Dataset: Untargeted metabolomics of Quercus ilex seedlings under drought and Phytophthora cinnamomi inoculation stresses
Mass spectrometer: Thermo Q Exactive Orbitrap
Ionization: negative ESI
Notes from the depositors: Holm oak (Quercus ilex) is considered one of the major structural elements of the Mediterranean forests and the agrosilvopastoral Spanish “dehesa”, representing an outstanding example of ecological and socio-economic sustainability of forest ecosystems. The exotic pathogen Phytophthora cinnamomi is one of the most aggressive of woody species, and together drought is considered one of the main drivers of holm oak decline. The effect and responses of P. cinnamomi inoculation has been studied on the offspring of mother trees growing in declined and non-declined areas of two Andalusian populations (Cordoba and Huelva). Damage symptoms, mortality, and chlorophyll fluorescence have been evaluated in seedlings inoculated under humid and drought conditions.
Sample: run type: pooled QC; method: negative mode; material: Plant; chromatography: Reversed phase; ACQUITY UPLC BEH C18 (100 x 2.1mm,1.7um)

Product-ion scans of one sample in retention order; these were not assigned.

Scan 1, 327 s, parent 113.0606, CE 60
idx          m/z          INTENSITY
1            68.9958      1000

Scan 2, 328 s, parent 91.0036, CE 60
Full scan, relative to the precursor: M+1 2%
idx          m/z          INTENSITY
1            52.9133      1000
2            57.6967      734
3            53.1341      718

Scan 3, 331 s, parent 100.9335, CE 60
idx          m/z          INTENSITY
1            100.9337     1000
2            83.9309      166
3            73.0295      25
4            59.0138      14

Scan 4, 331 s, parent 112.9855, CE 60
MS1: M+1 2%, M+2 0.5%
idx          m/z          INTENSITY
1            68.9958      1000

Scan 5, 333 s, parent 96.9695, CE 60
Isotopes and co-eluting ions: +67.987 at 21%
idx          m/z          INTENSITY
1            78.9591      1000
2            96.9696      92

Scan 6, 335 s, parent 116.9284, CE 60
idx          m/z          INTENSITY
1            116.9286     1000
2            99.9259      932

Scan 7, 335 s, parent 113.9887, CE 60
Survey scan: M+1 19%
idx          m/z          INTENSITY
1            68.9958      1000
2            69.9991      992
3            113.9890     50

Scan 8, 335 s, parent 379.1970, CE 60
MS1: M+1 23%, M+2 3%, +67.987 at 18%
idx          m/z          INTENSITY
1            68.9958      1000
2            96.9581      957
3            213.9055     558
4            90.9694      436

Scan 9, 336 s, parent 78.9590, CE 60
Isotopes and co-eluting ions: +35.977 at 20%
idx          m/z          INTENSITY
1            78.9591      1000
2            62.9642      6

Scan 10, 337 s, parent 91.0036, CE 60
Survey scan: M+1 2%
idx          m/z          INTENSITY
1            53.6519      1000
2            69.3197      988
3            79.8991      970
4            58.6008      889

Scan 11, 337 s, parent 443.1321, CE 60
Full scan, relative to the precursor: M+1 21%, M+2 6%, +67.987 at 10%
idx          m/z          INTENSITY
1            78.9591      1000
2            96.9697      581
3            68.9958      31

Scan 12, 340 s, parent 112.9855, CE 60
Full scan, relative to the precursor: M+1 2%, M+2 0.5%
idx          m/z          INTENSITY
1            68.9958      1000

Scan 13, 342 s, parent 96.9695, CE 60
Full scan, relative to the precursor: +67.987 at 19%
idx          m/z          INTENSITY
1            78.9591      1000
2            96.9696      86

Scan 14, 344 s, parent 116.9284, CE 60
idx          m/z          INTENSITY
1            116.9286     1000
2            99.9259      917

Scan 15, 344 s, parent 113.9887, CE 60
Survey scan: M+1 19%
idx          m/z          INTENSITY
1            68.9958      1000
2            69.9991      896
3            113.9890     45

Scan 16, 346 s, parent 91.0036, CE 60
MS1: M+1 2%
idx          m/z          INTENSITY
1            56.8771      1000
2            70.6291      886
3            86.7942      748
4            60.5483      744
5            62.5009      683
6            51.8882      658

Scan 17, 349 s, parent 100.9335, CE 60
idx          m/z          INTENSITY
1            100.9336     1000
2            83.9309      174
3            73.0295      20
4            59.0138      13
5            98.9321      6

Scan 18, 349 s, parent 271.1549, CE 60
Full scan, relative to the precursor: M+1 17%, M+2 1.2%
idx          m/z          INTENSITY
1            215.0346     1000
2            108.0212     796
3            173.0623     744
4            60.9167      706
5            78.9589      638
6            109.0062     556

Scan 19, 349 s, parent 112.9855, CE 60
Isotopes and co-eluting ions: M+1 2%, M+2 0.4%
idx          m/z          INTENSITY
1            68.9958      1000

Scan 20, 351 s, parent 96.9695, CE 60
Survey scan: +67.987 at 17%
idx          m/z          INTENSITY
1            78.9591      1000
2            96.9696      97

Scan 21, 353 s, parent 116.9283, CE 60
idx          m/z          INTENSITY
1            116.9286     1000
2            99.9259      875

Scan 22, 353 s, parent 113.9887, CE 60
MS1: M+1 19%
idx          m/z          INTENSITY
1            68.9958      1000
2            69.9991      931
3            113.9890     45

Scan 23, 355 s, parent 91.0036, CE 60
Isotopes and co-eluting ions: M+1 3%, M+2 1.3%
idx          m/z          INTENSITY
1            68.4575      1000
2            51.8383      839
3            50.9452      807
4            54.3964      797

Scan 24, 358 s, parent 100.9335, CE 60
idx          m/z          INTENSITY
1            100.9336     1000
2            83.9309      184
3            73.0294      23
4            59.0138      14

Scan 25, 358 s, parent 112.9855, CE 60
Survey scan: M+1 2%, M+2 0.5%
idx          m/z          INTENSITY
1            68.9958      1000

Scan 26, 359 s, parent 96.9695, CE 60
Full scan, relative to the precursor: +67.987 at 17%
idx          m/z          INTENSITY
1            78.9591      1000
2            96.9696      94

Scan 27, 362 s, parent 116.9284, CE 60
idx          m/z          INTENSITY
1            116.9286     1000
2            99.9259      910

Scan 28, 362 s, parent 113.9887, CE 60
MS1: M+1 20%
idx          m/z          INTENSITY
1            68.9958      1000
2            69.9991      928
3            113.9889     48

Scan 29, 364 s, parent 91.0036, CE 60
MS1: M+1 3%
idx          m/z          INTENSITY
1            84.1505      1000
2            79.4980      975
3            68.8378      921
4            59.5762      875
5            54.0182      797

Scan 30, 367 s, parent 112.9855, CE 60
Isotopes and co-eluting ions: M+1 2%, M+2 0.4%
idx          m/z          INTENSITY
1            68.9958      1000
